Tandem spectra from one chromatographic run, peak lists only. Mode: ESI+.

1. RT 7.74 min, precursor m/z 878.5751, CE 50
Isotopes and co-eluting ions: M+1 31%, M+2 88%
mz = [115.130, 122.924, 206.861, 206.886, 290.847]
intensity = [2, 100, 3, 59, 41]

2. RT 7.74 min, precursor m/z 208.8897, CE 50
mz = [54.023, 94.130, 122.924, 124.922]
intensity = [5, 6, 47, 100]

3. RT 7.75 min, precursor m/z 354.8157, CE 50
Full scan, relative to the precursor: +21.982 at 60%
mz = [122.924, 216.249, 222.064, 291.833]
intensity = [100, 70, 78, 66]

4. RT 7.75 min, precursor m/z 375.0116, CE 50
mz = [50.231, 56.122, 70.471, 78.028, 78.452, 79.741, 122.924, 191.410, 206.886]
intensity = [2, 2, 3, 3, 2, 3, 100, 3, 9]

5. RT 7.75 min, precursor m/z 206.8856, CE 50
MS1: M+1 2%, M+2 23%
mz = [122.924]
intensity = [100]

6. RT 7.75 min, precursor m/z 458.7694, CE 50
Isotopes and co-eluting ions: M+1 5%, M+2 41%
mz = [122.924, 206.886]
intensity = [100, 21]

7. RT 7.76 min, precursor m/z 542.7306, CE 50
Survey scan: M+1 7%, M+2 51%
mz = [122.924, 206.886, 290.847]
intensity = [100, 37, 2]

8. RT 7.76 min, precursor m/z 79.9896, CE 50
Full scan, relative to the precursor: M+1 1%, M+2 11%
mz = [42.276, 44.783, 47.007, 51.509, 66.708]
intensity = [89, 97, 100, 93, 90]

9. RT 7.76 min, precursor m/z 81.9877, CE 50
mz = [40.270, 40.961, 41.566, 43.474, 52.040, 68.149]
intensity = [7, 100, 7, 7, 7, 7]

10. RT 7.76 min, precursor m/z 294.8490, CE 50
mz = [79.904, 122.925, 124.922, 126.921]
intensity = [8, 24, 100, 21]

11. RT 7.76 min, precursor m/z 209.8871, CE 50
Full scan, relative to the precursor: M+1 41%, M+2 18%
mz = [48.441, 63.962, 72.081, 95.722, 150.684, 155.713, 194.996]
intensity = [90, 90, 91, 91, 100, 92, 80]

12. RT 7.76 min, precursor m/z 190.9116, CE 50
mz = [87.300, 91.306, 114.001, 184.093, 188.276]
intensity = [100, 90, 97, 86, 83]

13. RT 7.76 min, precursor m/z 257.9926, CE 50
mz = [53.422, 66.694, 82.708, 104.165]
intensity = [100, 84, 84, 100]

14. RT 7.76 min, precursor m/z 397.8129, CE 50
mz = [57.696, 70.780, 157.373, 160.373, 241.566]
intensity = [82, 100, 84, 95, 84]

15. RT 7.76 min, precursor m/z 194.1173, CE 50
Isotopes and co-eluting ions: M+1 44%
mz = [58.065, 135.045, 172.208, 194.118]
intensity = [50, 100, 36, 84]

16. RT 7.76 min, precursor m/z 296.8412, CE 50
mz = [50.011, 213.835, 251.612]
intensity = [99, 100, 92]

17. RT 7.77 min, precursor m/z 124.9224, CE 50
mz = [40.961]
intensity = [100]

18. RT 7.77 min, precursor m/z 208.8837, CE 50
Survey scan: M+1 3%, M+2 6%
mz = [71.416, 122.924, 124.922, 125.033]
intensity = [7, 62, 100, 8]

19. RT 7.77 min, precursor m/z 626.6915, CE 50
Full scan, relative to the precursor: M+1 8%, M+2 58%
mz = [122.924, 189.180, 206.886, 290.848]
intensity = [100, 3, 49, 9]

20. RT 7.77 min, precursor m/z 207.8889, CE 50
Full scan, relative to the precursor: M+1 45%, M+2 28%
mz = [87.106, 123.909]
intensity = [100, 94]

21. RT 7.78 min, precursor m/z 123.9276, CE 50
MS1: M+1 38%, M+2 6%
mz = [40.961, 49.503, 51.395, 57.790, 67.383, 68.919, 98.350]
intensity = [82, 78, 100, 78, 75, 81, 80]

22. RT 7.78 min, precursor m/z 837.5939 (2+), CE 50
mz = [189.450, 206.885, 237.877, 290.848, 1526.929]
intensity = [86, 94, 80, 89, 100]

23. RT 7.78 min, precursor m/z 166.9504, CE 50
mz = [40.205, 53.663, 59.858]
intensity = [100, 95, 100]

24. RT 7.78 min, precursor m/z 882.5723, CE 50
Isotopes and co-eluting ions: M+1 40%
mz = [95.039, 122.924, 124.923, 206.887, 208.884, 292.845, 428.451, 723.899, 874.080]
intensity = [16, 100, 52, 17, 30, 20, 15, 17, 16]

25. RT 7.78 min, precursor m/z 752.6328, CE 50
mz = [102.446, 115.310]
intensity = [77, 100]

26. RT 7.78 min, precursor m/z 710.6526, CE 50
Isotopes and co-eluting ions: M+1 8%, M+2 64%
mz = [99.109, 120.877, 122.924, 206.886, 290.848, 451.045, 571.904, 648.757]
intensity = [4, 5, 100, 53, 19, 5, 4, 5]

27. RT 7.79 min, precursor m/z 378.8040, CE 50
mz = [54.496, 59.433, 67.567, 71.839, 72.625, 94.871, 103.654, 175.616, 185.197, 322.788]
intensity = [78, 80, 77, 80, 76, 82, 79, 82, 80, 100]

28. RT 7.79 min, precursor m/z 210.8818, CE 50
mz = [61.190, 62.414, 79.667, 108.943, 119.383, 130.771, 139.830, 145.545, 188.339]
intensity = [76, 76, 75, 81, 74, 71, 72, 91, 100]

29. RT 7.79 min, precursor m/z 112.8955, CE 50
mz = [70.065, 84.081, 96.081, 112.896]
intensity = [100, 45, 59, 72]

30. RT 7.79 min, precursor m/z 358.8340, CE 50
mz = [55.022, 122.925, 209.959, 219.180]
intensity = [86, 90, 100, 93]

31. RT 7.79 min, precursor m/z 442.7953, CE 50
mz = [70.421, 85.645, 122.925, 127.201, 223.427, 235.253, 414.935]
intensity = [55, 71, 100, 59, 59, 55, 58]

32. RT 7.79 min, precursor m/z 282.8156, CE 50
mz = [112.896, 112.993, 114.894, 200.051, 229.091]
intensity = [52, 53, 100, 43, 52]

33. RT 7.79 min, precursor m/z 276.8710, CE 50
mz = [52.894, 58.324, 62.206, 66.293, 164.120]
intensity = [100, 83, 98, 98, 91]

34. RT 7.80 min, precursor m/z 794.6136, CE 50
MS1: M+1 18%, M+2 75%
mz = [122.924, 206.886, 290.847]
intensity = [100, 53, 23]

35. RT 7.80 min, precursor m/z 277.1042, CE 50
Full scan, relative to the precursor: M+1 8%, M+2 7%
mz = [53.019, 80.069, 163.983, 277.108]
intensity = [99, 82, 80, 100]

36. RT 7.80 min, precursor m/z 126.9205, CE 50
mz = [40.961, 79.387, 88.465, 89.676, 93.413]
intensity = [100, 37, 39, 37, 35]

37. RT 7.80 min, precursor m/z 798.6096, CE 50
mz = [94.029, 99.067, 122.925, 132.136, 206.887, 208.884, 217.831, 223.768, 391.244]
intensity = [49, 42, 100, 42, 74, 55, 43, 41, 40]

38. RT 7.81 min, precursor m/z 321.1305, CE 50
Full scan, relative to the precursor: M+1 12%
mz = [147.015, 226.739, 233.748, 275.561]
intensity = [90, 91, 100, 90]

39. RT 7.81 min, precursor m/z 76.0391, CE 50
mz = [41.247, 47.142, 50.410, 54.466, 61.121, 61.488, 76.039]
intensity = [44, 48, 50, 47, 47, 48, 100]

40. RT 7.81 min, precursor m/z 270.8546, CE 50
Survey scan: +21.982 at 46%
mz = [50.063, 146.996, 197.115, 215.195]
intensity = [100, 95, 93, 99]

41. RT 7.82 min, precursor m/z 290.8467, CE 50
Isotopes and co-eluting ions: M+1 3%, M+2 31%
mz = [122.924]
intensity = [100]

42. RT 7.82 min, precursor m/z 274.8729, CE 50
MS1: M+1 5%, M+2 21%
mz = [50.216, 52.545, 116.290, 121.148, 121.729, 122.925, 126.768, 153.519, 233.873]
intensity = [27, 29, 27, 31, 23, 100, 28, 26, 25]

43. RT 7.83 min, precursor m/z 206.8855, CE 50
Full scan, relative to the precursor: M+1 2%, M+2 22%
mz = [48.269, 50.683, 74.992, 77.844, 91.232, 122.924]
intensity = [8, 10, 9, 10, 8, 100]

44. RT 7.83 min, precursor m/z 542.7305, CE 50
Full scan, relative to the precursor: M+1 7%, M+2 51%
mz = [59.467, 94.457, 110.618, 114.721, 122.924, 153.500, 196.310, 206.865, 206.885]
intensity = [6, 6, 6, 6, 100, 6, 6, 6, 36]

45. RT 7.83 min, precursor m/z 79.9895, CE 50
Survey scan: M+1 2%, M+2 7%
mz = [41.767, 53.105, 56.146]
intensity = [100, 83, 71]

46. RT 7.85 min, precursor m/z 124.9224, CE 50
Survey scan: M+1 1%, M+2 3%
mz = [40.961, 107.061]
intensity = [100, 22]

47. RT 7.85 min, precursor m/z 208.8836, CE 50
mz = [115.062, 115.926, 146.808]
intensity = [98, 99, 100]

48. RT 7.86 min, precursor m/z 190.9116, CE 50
mz = [52.047, 76.189, 86.690, 94.551, 117.750, 122.011, 128.610, 188.230]
intensity = [79, 80, 86, 81, 89, 81, 100, 92]

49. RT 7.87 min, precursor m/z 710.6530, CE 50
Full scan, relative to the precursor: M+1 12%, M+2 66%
mz = [113.224, 122.925, 284.092, 507.951]
intensity = [85, 100, 69, 69]

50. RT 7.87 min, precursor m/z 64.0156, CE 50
mz = [60.506]
intensity = [100]

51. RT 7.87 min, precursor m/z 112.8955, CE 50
mz = [42.034, 44.050, 70.065, 96.081, 112.895]
intensity = [20, 15, 100, 77, 22]

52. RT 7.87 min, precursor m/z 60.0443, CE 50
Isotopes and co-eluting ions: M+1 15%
mz = [42.034, 43.018, 60.044]
intensity = [1, 36, 100]

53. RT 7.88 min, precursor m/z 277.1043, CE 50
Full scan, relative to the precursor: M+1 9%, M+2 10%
mz = [61.037, 72.006, 182.226, 277.106]
intensity = [48, 47, 48, 100]

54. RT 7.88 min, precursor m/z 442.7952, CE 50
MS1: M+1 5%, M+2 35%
mz = [81.909, 122.925, 167.156, 194.134]
intensity = [39, 100, 38, 39]

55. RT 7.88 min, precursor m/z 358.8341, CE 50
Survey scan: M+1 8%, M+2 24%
mz = [50.629, 90.603, 184.733, 211.217, 341.413]
intensity = [85, 88, 94, 90, 100]

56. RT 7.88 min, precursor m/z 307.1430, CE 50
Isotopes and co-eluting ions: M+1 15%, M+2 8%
mz = [185.038, 187.054, 240.045, 261.138]
intensity = [63, 72, 55, 100]

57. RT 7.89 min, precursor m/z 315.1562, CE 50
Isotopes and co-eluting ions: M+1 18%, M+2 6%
mz = [74.664, 75.252, 97.487, 157.452]
intensity = [78, 86, 75, 100]

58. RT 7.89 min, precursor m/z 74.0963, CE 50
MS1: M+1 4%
mz = [46.065, 74.096]
intensity = [10, 100]

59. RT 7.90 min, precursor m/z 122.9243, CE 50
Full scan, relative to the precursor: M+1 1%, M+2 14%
mz = [76.094, 80.050]
intensity = [100, 59]

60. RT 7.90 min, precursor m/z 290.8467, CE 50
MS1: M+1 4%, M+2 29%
mz = [52.035, 53.554, 75.931, 87.381, 99.612, 122.924, 195.542]
intensity = [11, 13, 12, 14, 15, 100, 13]

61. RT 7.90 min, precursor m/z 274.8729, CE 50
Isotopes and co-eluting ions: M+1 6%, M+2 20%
mz = [60.113, 69.464, 75.909, 94.686, 114.735, 119.796, 122.925, 203.425, 214.051]
intensity = [37, 38, 39, 39, 37, 42, 100, 38, 34]

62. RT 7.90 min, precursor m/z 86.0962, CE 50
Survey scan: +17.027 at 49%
mz = [44.050, 86.096]
intensity = [22, 100]

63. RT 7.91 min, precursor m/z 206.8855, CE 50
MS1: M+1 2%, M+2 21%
mz = [50.475, 75.598, 122.925, 133.218, 159.932]
intensity = [71, 66, 100, 79, 80]

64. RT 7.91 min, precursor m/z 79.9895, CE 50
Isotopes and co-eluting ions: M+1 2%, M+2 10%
mz = [41.609, 57.509, 65.388, 67.642, 76.988]
intensity = [86, 96, 88, 100, 93]

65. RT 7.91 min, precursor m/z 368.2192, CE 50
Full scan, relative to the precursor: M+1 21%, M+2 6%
mz = [54.586, 56.318, 62.972, 130.584, 166.061, 318.405, 323.462]
intensity = [94, 97, 79, 100, 100, 94, 95]

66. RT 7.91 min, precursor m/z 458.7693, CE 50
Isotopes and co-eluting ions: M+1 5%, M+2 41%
mz = [53.704, 59.640, 85.900, 122.925, 215.032]
intensity = [39, 44, 42, 100, 45]

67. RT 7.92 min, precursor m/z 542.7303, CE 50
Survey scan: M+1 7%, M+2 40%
mz = [97.932, 122.925, 348.655]
intensity = [41, 100, 40]

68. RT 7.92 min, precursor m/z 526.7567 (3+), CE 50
mz = [156.777, 162.960, 246.648, 312.832, 504.888]
intensity = [91, 79, 90, 100, 83]

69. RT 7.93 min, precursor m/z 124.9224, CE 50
mz = [40.961, 41.057, 107.061]
intensity = [75, 64, 100]

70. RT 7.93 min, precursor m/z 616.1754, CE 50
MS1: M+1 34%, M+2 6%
mz = [69.928, 200.783, 498.148, 499.156, 558.164]
intensity = [24, 20, 61, 100, 83]

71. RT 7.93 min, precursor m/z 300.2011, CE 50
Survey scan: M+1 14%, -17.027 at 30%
mz = [61.798, 77.878, 92.317, 103.820]
intensity = [90, 90, 100, 88]

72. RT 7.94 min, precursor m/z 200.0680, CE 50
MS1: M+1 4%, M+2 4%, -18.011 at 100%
mz = [57.640]
intensity = [100]

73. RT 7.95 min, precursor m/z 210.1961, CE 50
mz = [53.312, 61.712, 68.756, 69.794, 74.528, 78.946, 139.123, 171.014]
intensity = [52, 43, 50, 48, 44, 58, 100, 63]

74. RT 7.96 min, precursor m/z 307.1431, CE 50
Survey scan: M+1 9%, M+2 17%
mz = [84.205, 93.382, 119.570, 185.037, 187.054, 248.701, 261.139]
intensity = [27, 26, 23, 39, 68, 23, 100]

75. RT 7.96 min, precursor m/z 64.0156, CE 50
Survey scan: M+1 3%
mz = [40.011, 40.397, 41.674, 41.943, 42.671, 42.864, 48.405, 48.424, 48.607, 54.852]
intensity = [88, 83, 100, 82, 94, 83, 83, 94, 88, 84]

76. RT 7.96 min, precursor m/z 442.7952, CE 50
mz = [55.654, 78.116, 81.118, 94.452, 102.465, 250.794, 302.811]
intensity = [65, 66, 60, 100, 57, 71, 60]

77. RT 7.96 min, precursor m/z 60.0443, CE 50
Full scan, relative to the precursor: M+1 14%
mz = [42.034, 43.018, 46.552, 60.044]
intensity = [2, 38, 1, 100]

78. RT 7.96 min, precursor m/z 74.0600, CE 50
mz = [46.065, 74.060]
intensity = [100, 6]

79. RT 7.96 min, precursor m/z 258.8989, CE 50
mz = [62.600, 77.507, 95.017, 248.306]
intensity = [91, 91, 100, 100]

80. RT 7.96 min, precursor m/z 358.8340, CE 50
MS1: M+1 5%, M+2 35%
mz = [64.021, 70.938, 94.889, 282.798, 314.272]
intensity = [90, 91, 91, 83, 100]

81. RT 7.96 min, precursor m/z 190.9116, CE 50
mz = [71.662, 125.730, 133.250, 155.023]
intensity = [87, 97, 86, 100]

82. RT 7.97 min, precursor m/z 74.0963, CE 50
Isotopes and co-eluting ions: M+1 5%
mz = [46.065, 74.096]
intensity = [11, 100]

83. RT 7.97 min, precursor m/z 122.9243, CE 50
mz = [41.001, 59.068, 76.094, 80.050]
intensity = [25, 29, 100, 42]

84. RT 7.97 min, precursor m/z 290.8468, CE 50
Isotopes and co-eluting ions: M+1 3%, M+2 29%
mz = [59.703, 70.838, 90.753, 122.925]
intensity = [41, 43, 42, 100]

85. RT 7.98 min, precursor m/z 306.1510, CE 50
mz = [129.525, 260.145]
intensity = [65, 100]

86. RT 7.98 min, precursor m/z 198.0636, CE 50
mz = [70.814, 77.120, 146.962]
intensity = [100, 92, 86]

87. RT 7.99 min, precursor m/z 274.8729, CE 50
mz = [50.317, 70.150, 89.339, 122.925, 177.704, 244.857]
intensity = [63, 65, 68, 100, 63, 70]

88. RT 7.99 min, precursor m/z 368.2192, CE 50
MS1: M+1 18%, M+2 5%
mz = [58.319, 70.147, 88.159, 88.926, 92.147, 110.071, 130.182]
intensity = [84, 77, 67, 64, 83, 100, 75]

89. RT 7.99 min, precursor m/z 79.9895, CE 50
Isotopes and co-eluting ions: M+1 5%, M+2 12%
mz = [41.188, 47.886, 59.959]
intensity = [100, 84, 89]

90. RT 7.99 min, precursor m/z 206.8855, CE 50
mz = [76.731, 106.237, 116.505]
intensity = [100, 96, 91]

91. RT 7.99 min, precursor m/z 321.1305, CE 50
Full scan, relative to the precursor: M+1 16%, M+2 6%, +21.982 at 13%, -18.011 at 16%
mz = [54.795, 58.195, 63.608, 78.584, 96.334, 106.300, 169.109, 267.930]
intensity = [91, 91, 94, 95, 92, 99, 93, 100]

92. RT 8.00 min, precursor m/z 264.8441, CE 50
mz = [112.896, 129.154, 210.897, 241.992]
intensity = [100, 57, 64, 61]

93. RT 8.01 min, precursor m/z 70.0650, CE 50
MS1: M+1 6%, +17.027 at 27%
mz = [53.194, 70.065]
intensity = [19, 100]

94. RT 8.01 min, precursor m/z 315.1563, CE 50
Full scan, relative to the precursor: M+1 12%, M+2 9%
mz = [55.158, 66.130, 70.054, 80.539, 86.551, 102.496, 130.568]
intensity = [82, 77, 95, 81, 84, 100, 87]

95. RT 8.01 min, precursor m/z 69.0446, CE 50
mz = [52.084, 59.437, 62.310, 63.780, 69.045]
intensity = [9, 9, 9, 9, 100]

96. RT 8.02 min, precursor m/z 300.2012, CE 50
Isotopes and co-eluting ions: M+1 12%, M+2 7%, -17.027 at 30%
mz = [56.148, 91.721, 224.793]
intensity = [96, 99, 100]

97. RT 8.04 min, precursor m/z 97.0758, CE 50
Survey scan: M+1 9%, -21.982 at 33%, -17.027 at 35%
mz = [70.065, 97.076]
intensity = [10, 100]

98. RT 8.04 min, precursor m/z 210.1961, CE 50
mz = [48.903, 56.922, 83.943, 120.045]
intensity = [78, 87, 100, 98]

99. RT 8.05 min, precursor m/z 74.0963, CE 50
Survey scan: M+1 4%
mz = [46.065, 74.096]
intensity = [10, 100]

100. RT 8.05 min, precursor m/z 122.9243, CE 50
mz = [67.464, 76.094, 80.049, 95.288, 115.539]
intensity = [24, 100, 49, 27, 28]

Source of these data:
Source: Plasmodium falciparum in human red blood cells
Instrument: Thermo Orbitrap Exploris 240
Sample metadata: health: infected; time: 12 h; material: red blood cells; strain: PfD7-GFP; dose: 41 µM; chromatography: HILIC; Atlantis Premier BEH Z-HILIC (100 x 2.1mm, 1.7um)
Project: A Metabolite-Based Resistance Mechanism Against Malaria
